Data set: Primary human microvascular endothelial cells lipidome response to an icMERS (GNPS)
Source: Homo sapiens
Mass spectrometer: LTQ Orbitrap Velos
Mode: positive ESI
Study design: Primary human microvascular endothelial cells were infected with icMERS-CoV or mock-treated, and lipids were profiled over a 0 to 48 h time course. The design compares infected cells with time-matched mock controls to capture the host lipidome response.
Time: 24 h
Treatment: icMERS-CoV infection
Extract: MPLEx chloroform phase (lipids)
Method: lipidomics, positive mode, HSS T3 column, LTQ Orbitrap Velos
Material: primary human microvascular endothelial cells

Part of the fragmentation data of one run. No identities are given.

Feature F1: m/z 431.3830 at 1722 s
109.0993 5
123.0499 5
131.1115 4
149.1322 4
163.1643 18
173.1772 23
175.1393 9
181.1864 7
191.1325 8
193.2101 9
198.2440 10
208.2519 4
209.1846 9
211.2464 6
226.2348 9
227.1992 15
228.2341 51
242.8890 4
244.1349 100
272.2750 6
305.2399 6
311.2876 6
312.3638 4
343.1643 6
375.2295 22
385.4589 4
413.3997 45
414.3051 8

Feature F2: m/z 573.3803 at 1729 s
101.8520 21
102.1276 100
111.1231 24
113.9746 23
156.9883 27
182.2269 23
198.0190 22
199.0758 23
204.1019 46
287.3123 31
341.1823 24
363.7036 28
367.9199 25
373.0251 27
388.9510 25
461.3494 53
485.4321 30
549.7557 33
573.3812 39

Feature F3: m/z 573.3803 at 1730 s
203.0999 8
204.1384 5
287.2929 9
307.2396 6
313.1947 7
369.4239 4
385.3470 5
397.1840 5
433.4479 8
435.4357 7
447.1542 6
451.3604 6
461.4426 21
471.4196 4
485.4431 6
509.4139 5
515.4804 27
517.3681 11
527.4324 13
528.7213 7
531.2479 5
537.4757 12
541.4371 5
554.4633 8
555.4240 100
556.4721 16
563.8436 19
564.4712 14

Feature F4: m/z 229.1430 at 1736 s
81.1137 6
98.0918 2
115.0888 2
116.9675 3
121.1228 6
125.0986 3
128.9699 3
130.0480 3
134.1785 4
134.9807 2
143.1783 2
151.1342 8
155.0297 7
167.0705 4
169.1069 6
173.1027 5
194.1548 86
201.0667 15
211.1878 38
212.1488 100
224.1233 2

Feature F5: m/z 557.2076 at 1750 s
297.2830 2
329.1685 4
340.0809 13
369.2599 3
371.2571 5
427.2168 6
429.5111 2
444.4563 2
471.3035 3
475.5392 2
495.5404 3
497.4464 5
499.5303 6
501.3176 18
513.2485 3
520.4129 2
521.3521 8
522.5620 3
523.5830 3
527.4863 3
538.6526 19
539.6331 76
540.2407 100
546.6010 3
548.8279 12

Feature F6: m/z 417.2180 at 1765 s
305.0581 4
319.1638 6
361.1572 100
363.1678 12
375.1101 9
399.3035 14
400.2562 3

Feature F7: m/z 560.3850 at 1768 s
227.2040 22
228.2048 8
309.2992 5
421.4161 5
448.4365 9
473.2540 3
515.3688 100
525.3785 2
541.6010 3
542.4832 7
543.4080 11
551.5167 5

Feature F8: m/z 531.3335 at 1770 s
109.1012 2
123.1172 2
213.0302 3
269.0962 3
307.0732 3
307.1070 5
363.1653 31
418.2249 5
419.1974 100
446.3628 4
457.2693 2
475.2570 32

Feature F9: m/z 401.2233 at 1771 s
95.0852 1
97.0645 1
109.1009 1
121.1010 1
149.0594 1
163.1122 1
163.1485 1
175.1116 1
177.1275 2
187.1123 1
189.1279 1
217.1222 1
233.1173 1
253.1962 1
289.0987 1
300.3269 1
311.2947 2
312.2975 1
345.1614 25
365.3196 2
383.3306 8
401.2239 100

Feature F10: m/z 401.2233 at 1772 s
149.1375 3
175.1962 3
177.0902 2
203.1992 3
217.1534 4
219.2434 2
229.1755 2
231.2108 3
233.1628 6
247.2605 4
253.2906 3
257.2895 7
271.2043 5
275.2550 4
287.3384 2
289.1417 4
299.2758 3
300.3466 2
312.3737 2
317.3613 3
341.3595 2
345.1878 87
346.2398 4
355.3063 7
365.3915 23
382.3285 6
383.3367 100
384.3892 5

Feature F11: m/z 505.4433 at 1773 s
239.2543 2
281.1876 31
351.3386 5
393.3432 100
394.4003 4
487.4524 20
488.3830 12
496.8151 5

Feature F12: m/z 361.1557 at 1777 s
123.1244 2
151.1514 3
235.1725 4
263.0408 10
277.3092 3
305.1403 100
306.2064 3
307.1240 10
319.2146 11
325.3261 2
343.2718 15

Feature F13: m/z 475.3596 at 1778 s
195.1380 5
196.1416 3
325.3098 8
326.3138 4
361.1579 3
362.1599 15
363.1626 25
418.2222 31
419.2254 100
475.3582 5

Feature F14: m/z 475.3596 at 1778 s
325.3344 3
363.2242 2
417.2470 4
418.2873 29
419.2314 86
419.8383 2
457.3329 12
458.3307 100

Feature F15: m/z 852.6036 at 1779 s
111.0439 2
171.1381 22
199.1694 94
227.2007 100
255.2320 27

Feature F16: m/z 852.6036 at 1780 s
199.1699 59
227.1614 100
243.2461 2
255.2344 32
331.2898 3
359.0046 2
459.3048 5
487.4225 4
637.6320 2
667.6754 6
793.5568 2
794.7350 2
834.4777 11
835.6229 39

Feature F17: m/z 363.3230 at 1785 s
95.1013 5
99.1373 3
109.0907 6
123.1238 6
135.1597 3
137.0751 5
149.1475 4
167.2172 2
177.2066 4
195.2297 2
207.1989 3
219.1805 3
222.2383 6
223.1723 13
247.2398 4
251.2372 100
252.2404 6
265.2125 5
279.2926 6
289.3338 5
293.3622 5
305.3379 6
306.3488 4
307.2025 58
308.1494 2
317.3698 5
327.3721 7
345.3556 54

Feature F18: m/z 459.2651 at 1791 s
137.0458 2
197.0361 2
291.0779 7
347.1405 47
402.2274 16
403.2000 100
403.2393 33
459.2612 16

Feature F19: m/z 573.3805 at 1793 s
201.8841 3
461.2804 13
485.4845 2
513.3647 3
515.4568 8
517.4333 7
527.6149 3
537.5371 5
541.3966 2
555.3582 100
556.4329 9
564.0687 3
564.8658 3

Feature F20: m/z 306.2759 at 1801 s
101.9086 2
109.1005 2
119.1500 1
241.7995 1
250.0627 8
263.0492 1
264.0493 3
288.2792 1
306.2769 100

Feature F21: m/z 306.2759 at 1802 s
99.1312 5
113.1541 5
124.1480 15
136.1405 10
137.1380 13
151.1440 5
153.1456 5
163.1840 17
165.1365 7
176.1900 14
177.1121 6
179.1586 7
180.1711 34
182.1912 8
191.1944 6
208.2197 15
222.9456 15
233.0082 7
239.0676 7
243.1251 16
246.3122 7
247.8810 19
249.2107 7
250.2045 29
251.1300 52
278.1796 10
288.3029 100
289.2022 37

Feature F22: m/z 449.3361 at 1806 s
109.0472 2
123.0855 9
137.1565 3
149.0548 2
151.1987 3
155.1257 2
165.1360 5
183.0898 2
291.1979 3
307.2529 2
309.3069 3
335.3093 2
337.3277 3
349.3505 2
361.3538 2
373.3573 3
375.3494 3
376.2831 2
389.3197 11
391.3210 13
393.1950 11
403.3940 5
407.3860 2
413.4835 14
421.2942 2
430.4943 5
431.3684 100
432.3871 8

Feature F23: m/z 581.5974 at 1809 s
199.1896 3
227.1803 77
228.2216 7
255.3171 5
284.2899 18
298.2953 100
361.1358 4
362.9264 2
371.1361 5
384.8132 2
451.2861 2
482.0700 2
507.3965 4
521.4263 5
523.4545 3
525.2159 18
526.2802 4
563.5028 13
564.4950 11
572.9782 3

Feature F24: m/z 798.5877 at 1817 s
364.4006 6
391.3352 6
403.4454 6
409.3554 7
435.2608 5
459.3251 29
460.3081 27
515.1941 29
591.7639 9
595.4321 6
613.6183 13
657.6412 13
686.7053 5
687.8060 5
695.2703 7
735.5109 11
737.4060 8
738.6800 6
739.5326 5
741.9179 6
754.7121 11
757.0184 6
762.6533 13
763.5050 5
778.2216 7
780.6414 100
781.7021 29
787.2040 12

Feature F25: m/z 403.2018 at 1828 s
137.0034 3
148.9461 5
175.1586 3
193.1858 2
277.1766 2
291.1260 4
329.1852 10
335.3908 3
345.3658 3
346.2451 7
347.1213 100
366.2719 15
367.3248 6
384.3488 29
385.3280 37
403.2073 10

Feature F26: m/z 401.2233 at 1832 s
109.1063 2
163.1042 3
175.1143 5
177.2299 2
201.1189 3
203.1348 4
207.2485 2
215.2596 3
217.2565 3
229.2666 2
231.1902 2
233.2300 2
243.1983 3
253.2234 3
255.2836 2
257.2234 7
271.2386 7
275.3043 5
289.1735 4
299.2630 2
303.2340 2
311.2985 2
325.3604 2
327.3973 2
345.2009 71
355.3296 6
365.3549 43
383.3542 100

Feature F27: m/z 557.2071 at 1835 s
183.1849 9
339.9657 12
427.4160 2
457.3990 2
476.1405 3
499.4441 3
501.4178 8
521.5262 3
538.5646 6
540.0436 100
548.8076 4

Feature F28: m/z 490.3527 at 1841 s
97.1007 2
109.1009 6
111.1166 3
123.0799 3
123.1160 4
135.0807 4
149.0963 4
191.1428 2
203.1061 3
205.1590 6
206.1621 9
207.1369 3
210.1573 3
233.1540 9
234.1561 11
235.1597 7
251.1632 5
252.1669 7
253.1699 6
266.0678 2
309.2802 6
321.1247 19
322.1278 23
377.1880 45
378.1908 100
430.4118 3
433.2502 3
434.2536 20

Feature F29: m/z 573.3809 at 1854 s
227.1852 2
286.2916 30
287.3119 25
389.1552 2
418.4221 2
433.1921 3
461.3934 13
471.0812 2
473.2892 2
485.5555 4
492.2224 3
513.6510 3
514.5584 2
515.3792 11
516.1750 3
517.3317 8
527.5206 2
529.4830 2
537.6837 3
538.5942 3
545.5521 2
554.4462 6
555.4755 100
556.4333 7
558.5279 2

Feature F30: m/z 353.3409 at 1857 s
93.0696 7
95.0853 45
97.1009 46
99.0801 6
107.0853 18
109.1011 100
111.1167 38
115.0752 5
121.1010 28
123.1168 52
125.0961 17
125.1325 13
127.1118 10
135.1168 18
137.1325 32
139.1117 7
149.1326 40
151.1481 36
163.1482 13
165.1637 9
167.1440 5
177.1639 10
179.1793 5
191.1794 13
297.1812 7
317.3205 8
335.3330 8
353.3386 74
